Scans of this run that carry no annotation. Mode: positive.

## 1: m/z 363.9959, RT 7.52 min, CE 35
167.0990 6
189.0779 5
211.8999 6
216.7472 6
229.2645 6
244.0551 5
256.0949 9
260.2086 8
264.0812 4
273.9888 100
276.9456 5
284.1682 10
287.9960 4
296.1823 6
302.0952 36
304.0585 8
305.0272 13
318.0071 7
319.2010 9
320.0515 50
323.0586 6
326.6874 7
328.2794 4
334.1622 4
340.9797 7
345.8876 73
346.8465 6
355.1493 13

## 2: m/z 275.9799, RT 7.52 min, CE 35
95.1115 4
165.2164 10
177.0685 7
179.2210 3
186.0334 35
187.9306 7
190.9641 9
197.9979 3
203.1111 8
204.0465 15
212.2269 8
214.0533 27
215.9084 3
218.1294 4
220.2403 5
223.9664 6
229.9034 100
231.9993 13
234.9486 9
239.8751 9
248.2341 13
252.9248 4
255.0401 9
257.2971 34
257.9875 41
258.8533 8
261.2475 7
263.8217 7

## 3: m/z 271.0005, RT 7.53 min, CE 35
136.1233 6
160.9946 6
169.1321 9
184.0608 8
186.0265 15
191.1168 7
197.1573 12
199.1690 8
201.1857 9
211.0735 19
213.0560 11
215.1434 8
224.1699 5
224.9800 14
226.1605 16
227.0032 44
229.2286 37
230.0580 100
235.2646 13
238.9449 19
241.1397 9
242.1572 7
243.0838 15
247.0611 6
248.0225 27
253.2864 84
255.1301 6
261.9906 17

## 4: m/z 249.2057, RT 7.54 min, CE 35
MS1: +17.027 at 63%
100.9531 6
115.0600 28
117.1221 9
173.0443 100
175.0180 9
205.1386 5
231.0811 11

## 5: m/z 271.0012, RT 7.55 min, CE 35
143.0844 6
147.1527 20
157.9347 8
175.1467 7
183.9409 14
185.8953 11
189.0884 6
197.0997 13
199.1793 6
201.2341 7
204.2025 5
209.0036 5
211.2308 17
213.0611 9
214.2095 5
215.0669 8
225.1046 16
226.0104 8
226.9653 30
227.7437 4
229.2900 28
229.9609 91
234.9617 11
238.9659 6
247.9603 36
253.0052 100
254.0123 5
262.1085 16

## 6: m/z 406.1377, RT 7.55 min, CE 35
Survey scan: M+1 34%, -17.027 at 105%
255.9985 37
267.3315 12
272.2101 12
284.0525 25
290.1732 12
294.0477 24
300.3472 15
308.0557 27
315.9469 35
319.2722 19
324.1526 28
326.1910 15
333.9678 13
345.0991 12
346.9947 29
348.0192 26
359.8578 31
360.9013 13
362.0601 72
362.6766 7
364.1597 10
367.8022 12
375.7577 17
388.0367 100
389.2952 7
396.4076 14
397.2898 14
398.1430 9

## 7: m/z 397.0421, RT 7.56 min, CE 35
216.9310 6
248.9643 55
261.0319 53
262.9367 63
273.0327 11
278.8956 3
280.9205 42
289.1284 10
306.8886 100
308.9776 10
315.0767 5
333.0328 6
335.0777 65
337.0621 4
351.0764 65
378.9399 83

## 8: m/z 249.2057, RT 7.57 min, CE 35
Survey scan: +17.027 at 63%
100.9464 5
115.1032 30
117.1201 14
173.0299 100
175.0254 5
205.0610 6
230.9852 13

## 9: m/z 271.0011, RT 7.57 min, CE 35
109.0577 10
155.0453 8
161.1898 11
162.9428 8
169.1034 11
183.9197 20
186.0504 21
187.1005 9
189.0497 9
197.0518 14
201.2582 7
206.1264 7
211.1655 22
213.0625 9
215.1719 10
223.7840 6
225.0656 13
226.0220 13
227.0205 27
230.1000 94
234.9150 10
243.2044 28
248.1224 19
252.0617 16
253.1818 100
254.1955 7
255.0681 13
262.0495 13

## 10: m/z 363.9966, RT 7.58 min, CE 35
230.1830 13
240.2971 10
246.0831 13
249.8647 8
264.0901 7
268.9432 12
274.0237 100
275.1157 20
289.0123 14
289.9904 19
292.1468 13
297.1402 32
301.9021 26
304.0783 26
305.0396 8
317.8312 16
320.2252 62
322.6736 7
328.1105 14
329.0568 16
333.7348 24
335.0924 10
336.3166 13
344.0610 7
345.3485 25
346.2004 68
347.8109 19
349.1712 11

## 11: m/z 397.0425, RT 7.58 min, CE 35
216.9835 4
248.9763 53
260.9271 52
263.0282 69
273.0071 11
278.9103 4
280.8565 43
289.1213 12
290.8566 5
306.9291 100
308.9709 9
332.9736 5
335.0123 71
351.0032 56
360.9999 8
378.9873 80

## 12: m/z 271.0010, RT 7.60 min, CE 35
109.1353 5
142.9410 5
169.1537 6
173.2086 5
175.1884 7
177.1087 5
185.8950 9
187.1535 5
189.0942 4
197.2265 5
209.0651 5
211.1135 9
212.9950 12
215.2309 9
218.0967 5
224.1238 6
225.1163 7
226.2057 9
227.0071 27
229.8668 100
235.1780 4
239.0651 10
241.0750 8
243.0482 11
247.8996 22
250.2439 8
253.1617 68
255.0178 5

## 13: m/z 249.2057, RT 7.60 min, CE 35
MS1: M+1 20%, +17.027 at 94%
100.9781 7
115.0921 31
117.1104 13
172.9878 100
174.8838 9
186.9187 4
203.1345 10
205.0940 10
221.0296 6
230.9807 17

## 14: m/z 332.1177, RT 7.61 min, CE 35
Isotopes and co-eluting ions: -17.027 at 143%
152.1591 11
163.0892 7
170.1675 5
213.0768 4
228.0869 100
228.7773 4
235.7590 19
239.9810 9
241.9109 6
243.9384 8
253.0399 5
260.1242 4
267.2817 4
270.0018 8
275.9698 6
278.1870 9
283.9113 4
286.0641 20
288.0314 32
291.1945 4
295.3625 6
299.8452 10
302.1314 6
303.7597 11
308.9512 8
311.3425 5
314.0584 79
316.8833 5

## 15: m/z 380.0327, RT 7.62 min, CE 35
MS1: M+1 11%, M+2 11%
311.9591 100

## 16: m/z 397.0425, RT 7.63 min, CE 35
217.0625 5
248.9545 45
261.0780 51
262.9247 63
272.9484 10
280.8857 44
289.0831 8
306.8333 100
308.9440 7
333.0466 4
335.1117 62
350.4221 4
351.0553 47
360.8725 6
378.3973 6
379.0414 62

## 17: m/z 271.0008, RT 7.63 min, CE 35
127.1714 4
145.1926 4
147.1912 24
168.9862 4
183.9037 15
185.1495 10
185.9629 15
187.1988 5
197.0801 11
201.1897 8
211.0853 19
212.2227 5
213.1484 6
224.1823 7
225.1970 15
227.0289 26
228.2767 13
230.0341 100
235.0870 12
239.1095 11
243.0361 15
247.8735 33
250.3019 6
252.0764 14
253.1722 80
254.0637 7
255.0455 7
262.1047 8

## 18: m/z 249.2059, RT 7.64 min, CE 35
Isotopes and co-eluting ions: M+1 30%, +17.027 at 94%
101.1236 4
115.0857 37
117.1145 12
159.1181 4
173.0845 100
174.9759 10
187.0157 4
202.9735 4
204.9905 6
221.1265 4
228.0370 4
230.9758 16

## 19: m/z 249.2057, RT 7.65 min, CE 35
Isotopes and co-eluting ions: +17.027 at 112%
101.0482 6
115.0281 44
117.1039 15
173.1916 100
174.9905 14
187.0271 4
202.9450 6
205.0296 10
230.9757 16

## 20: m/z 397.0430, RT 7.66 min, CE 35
217.1333 4
248.9808 52
261.0605 53
262.9229 67
273.0209 12
278.8475 5
280.9514 46
289.0749 8
291.0658 5
306.8058 100
308.8992 8
333.0304 4
335.0719 69
350.9769 51
360.9753 7
378.9258 79

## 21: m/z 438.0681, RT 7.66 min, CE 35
260.9699 3
290.0019 8
301.2923 3
302.1031 4
303.1440 100
304.1509 10
323.0541 5
331.9022 4
334.0865 4
340.2484 4
348.0748 3
378.0705 8
391.9421 39
392.8889 5
393.8236 5
414.1504 3
419.8609 9

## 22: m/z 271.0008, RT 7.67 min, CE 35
109.0386 13
133.1118 7
163.1197 6
175.0762 7
183.9207 14
185.8954 16
187.1266 14
196.9554 20
203.9613 8
209.0343 11
211.2342 25
212.9408 7
215.1629 11
218.1463 7
225.0943 19
226.9525 29
228.2113 6
229.2857 37
229.9891 100
235.0571 12
238.7428 9
241.0494 6
242.2688 11
243.1325 17
253.1967 97
254.1500 11
255.1375 11
261.9763 17

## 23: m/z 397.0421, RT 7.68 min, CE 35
217.0093 6
249.0366 51
261.0400 50
263.0516 67
273.0066 9
280.8937 42
288.9480 9
290.8784 4
306.8633 100
308.9159 9
315.0510 3
333.0068 4
335.1101 57
351.0727 54
360.3655 3
361.0231 5
378.9154 74

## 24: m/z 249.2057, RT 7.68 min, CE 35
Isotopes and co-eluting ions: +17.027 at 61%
101.0594 5
117.1317 13
159.0130 4
173.0280 100
175.0471 10
187.0400 7
202.9895 8
205.0491 11
221.0492 4
228.2349 4
230.9843 17

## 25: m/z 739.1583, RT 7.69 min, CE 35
279.1161 28
337.0106 34
353.1588 35
394.8121 23
397.0214 18
416.8043 94
427.9793 27
441.7919 26
443.1763 56
475.0228 55
490.2813 25
502.0717 34
516.8904 100
560.7311 23
562.6998 25
575.2441 17
576.7473 43
591.1501 75
605.3749 60
606.3472 42
619.9447 59
633.6778 37
654.8764 26
682.7886 28
690.3029 81
704.3331 45
723.4260 46
724.1392 22

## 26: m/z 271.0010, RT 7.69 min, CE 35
145.1051 6
147.0493 21
161.0718 5
169.2041 5
173.0809 8
184.0089 10
185.7748 13
189.1558 5
199.1688 15
200.1453 6
206.9339 5
209.0679 6
211.1571 12
212.1098 9
213.1587 8
215.2058 9
218.0916 7
226.9445 32
228.1070 7
229.1124 32
229.9602 76
240.9601 7
242.9773 15
248.0969 25
250.8325 6
253.1022 100
254.9947 5
261.9912 9

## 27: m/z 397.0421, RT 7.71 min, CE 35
217.0871 4
249.0117 51
261.0240 51
263.0040 72
273.0719 12
278.8683 3
280.8773 42
289.0139 8
291.0660 4
306.8802 100
308.9538 8
332.9843 3
335.0425 64
350.9459 50
360.4107 5
361.0199 5
378.8858 74

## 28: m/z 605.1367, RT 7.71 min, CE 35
393.2706 4
397.0588 100
471.1368 7

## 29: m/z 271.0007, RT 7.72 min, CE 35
109.1304 8
147.1364 14
155.1348 10
171.1492 5
173.0855 8
184.1111 12
186.0659 15
189.0499 5
197.1304 8
207.1605 6
211.1373 9
215.2478 7
218.2739 7
223.1054 7
224.7572 20
227.0797 33
230.0919 100
234.9432 15
239.2413 5
241.0997 5
242.2378 7
243.0413 12
247.9229 23
252.1658 19
253.0685 87
254.0959 5
255.0486 13
261.9107 8

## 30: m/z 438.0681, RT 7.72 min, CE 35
289.2340 4
289.8884 5
303.1343 100
304.1094 14
318.2068 3
331.9034 7
333.3493 4
347.9115 5
349.7633 4
378.1384 4
391.3250 6
392.0855 24
394.0135 20
419.3100 6
420.2683 4
421.1266 3
423.4429 3

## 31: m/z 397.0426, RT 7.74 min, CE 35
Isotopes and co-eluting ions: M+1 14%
249.0361 45
261.0196 51
263.0031 74
272.9649 13
277.0838 3
280.9048 43
289.0695 12
290.8756 4
306.8640 100
308.9804 9
319.1047 3
333.1108 5
335.0811 68
350.9374 51
360.8992 9
378.9013 72

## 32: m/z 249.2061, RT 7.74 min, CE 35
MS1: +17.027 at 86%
101.0606 7
114.9911 30
117.0914 12
172.9903 100
175.0682 8
187.0592 3
203.0278 4
205.0957 5
230.9801 11

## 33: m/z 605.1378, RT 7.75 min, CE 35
393.1795 4
396.9764 100
471.1130 7

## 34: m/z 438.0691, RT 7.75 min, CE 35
289.9418 8
303.1617 100
304.1419 8
318.0945 4
370.1262 3
377.9435 13
391.8375 42
393.3712 10
394.1334 24
407.9297 5
419.2841 5
420.0946 9

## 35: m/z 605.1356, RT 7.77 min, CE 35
397.0157 100
470.9964 8

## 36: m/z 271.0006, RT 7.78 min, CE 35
169.1598 6
173.0332 12
184.0264 10
185.9108 9
189.1981 9
199.0173 7
211.1437 24
212.1184 10
213.1252 8
215.2750 7
218.2014 13
224.2256 10
225.0258 18
226.9568 34
228.2683 12
229.1740 31
229.9975 100
235.0928 11
238.9619 11
240.8939 13
243.1775 12
248.0761 25
251.0948 7
252.2036 24
253.1430 94
253.9740 7
255.1012 13
262.0840 12

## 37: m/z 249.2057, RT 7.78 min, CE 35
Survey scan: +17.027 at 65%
115.0255 37
173.0944 100
175.0694 11
187.0173 8
202.9675 8
205.0210 13
221.0729 4
228.0706 4
231.0783 18
232.0304 4

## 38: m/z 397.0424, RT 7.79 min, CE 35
216.9132 5
248.9641 50
261.0615 51
262.9567 63
273.0347 10
278.8282 4
280.8514 46
289.0419 9
290.9370 5
306.8985 100
308.9990 9
332.9776 4
334.9910 69
350.9957 51
360.9578 8
378.3244 7
379.0730 67

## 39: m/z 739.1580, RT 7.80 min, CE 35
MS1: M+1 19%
307.0753 27
354.0005 14
369.1204 9
395.0823 9
396.9649 35
422.7821 8
501.1487 73
516.8510 29
530.8605 14
548.5458 53
560.7300 11
561.5964 12
576.9424 21
586.6985 11
604.3920 100
605.1047 71
608.0772 51
681.6293 5
702.9649 10
721.4482 13
725.0251 30

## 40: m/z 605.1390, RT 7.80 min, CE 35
397.0092 100
471.0876 5

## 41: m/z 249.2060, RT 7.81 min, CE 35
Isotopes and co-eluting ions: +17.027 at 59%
101.1144 5
117.0619 12
159.0152 3
173.1430 100
175.0896 6
187.0682 4
202.9918 5
205.1906 7
221.0182 5
231.0126 11

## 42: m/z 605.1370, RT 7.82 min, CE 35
397.0339 100
471.1588 7

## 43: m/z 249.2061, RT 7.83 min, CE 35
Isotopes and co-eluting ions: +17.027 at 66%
101.0711 5
114.9556 28
117.1016 12
173.0412 100
175.0816 8
187.0711 6
202.9484 6
205.1109 7
231.0281 15

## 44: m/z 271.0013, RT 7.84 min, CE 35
142.9291 6
169.1883 12
175.0716 12
184.0804 15
186.1335 8
197.1154 19
199.1075 12
203.1600 5
208.9608 5
211.1583 19
214.1865 11
215.1414 13
220.7542 7
224.2377 8
225.1905 19
225.8650 10
227.0352 51
227.9865 8
229.2201 50
229.9336 67
239.1198 16
242.8906 20
247.9749 28
250.1631 6
251.0965 6
253.1973 100
254.8987 8
261.9767 11

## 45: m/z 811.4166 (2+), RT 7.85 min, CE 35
308.2938 3
439.3331 3
666.1265 14
666.9772 5
671.2370 4
680.0941 76
680.8409 10
681.5099 5
722.7198 19
723.6867 4
728.1170 8
736.2947 88
737.0506 100
738.0359 7
788.0862 41
788.9739 9
793.1463 10
794.0880 8
801.7055 9
994.4313 5
995.5620 3
1065.5386 15
1066.5769 9
1164.5232 27
1165.5588 20
1166.6168 6
1221.6514 9
1222.5801 5

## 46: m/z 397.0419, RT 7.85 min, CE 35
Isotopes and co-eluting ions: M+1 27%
217.0680 6
248.9854 54
261.0659 47
262.9409 68
273.0743 10
280.9815 47
289.1044 8
290.9977 3
306.8175 100
308.9733 8
332.9329 4
334.9836 70
351.0317 47
360.8299 10
378.9331 75

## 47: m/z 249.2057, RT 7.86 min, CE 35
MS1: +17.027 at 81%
101.0846 6
115.0669 30
116.9711 14
172.9870 100
175.1148 11
186.9684 5
193.1700 3
203.0070 11
205.0755 14
206.0634 3
221.1031 4
231.0743 20
232.0460 3

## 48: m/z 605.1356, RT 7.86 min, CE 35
393.3167 6
397.0132 100
471.0858 5

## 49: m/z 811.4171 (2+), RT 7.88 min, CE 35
665.8369 7
666.4683 8
680.0425 49
681.0101 11
722.3477 8
723.1152 7
727.6272 5
736.5956 100
737.6004 17
787.8373 9
788.5361 13
793.2706 6
794.1218 4
801.7159 5
1065.5219 8
1164.5413 14
1165.5812 9
1221.5273 6
1222.6003 4

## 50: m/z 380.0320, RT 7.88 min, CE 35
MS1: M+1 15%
311.9132 100
335.8906 31

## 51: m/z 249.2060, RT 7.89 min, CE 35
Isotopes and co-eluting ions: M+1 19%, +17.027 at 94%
101.0419 4
115.0454 29
117.0663 12
173.0210 100
175.0579 8
186.8727 3
205.0470 5
230.8826 10

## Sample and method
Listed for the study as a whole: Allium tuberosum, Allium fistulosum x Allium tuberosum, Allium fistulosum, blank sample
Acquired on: LTQ-FT (Thermo Fisher Scientific)
This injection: organism: Allium fistulosum; tissue: leaf; cultivar: Nissatonegi
Project: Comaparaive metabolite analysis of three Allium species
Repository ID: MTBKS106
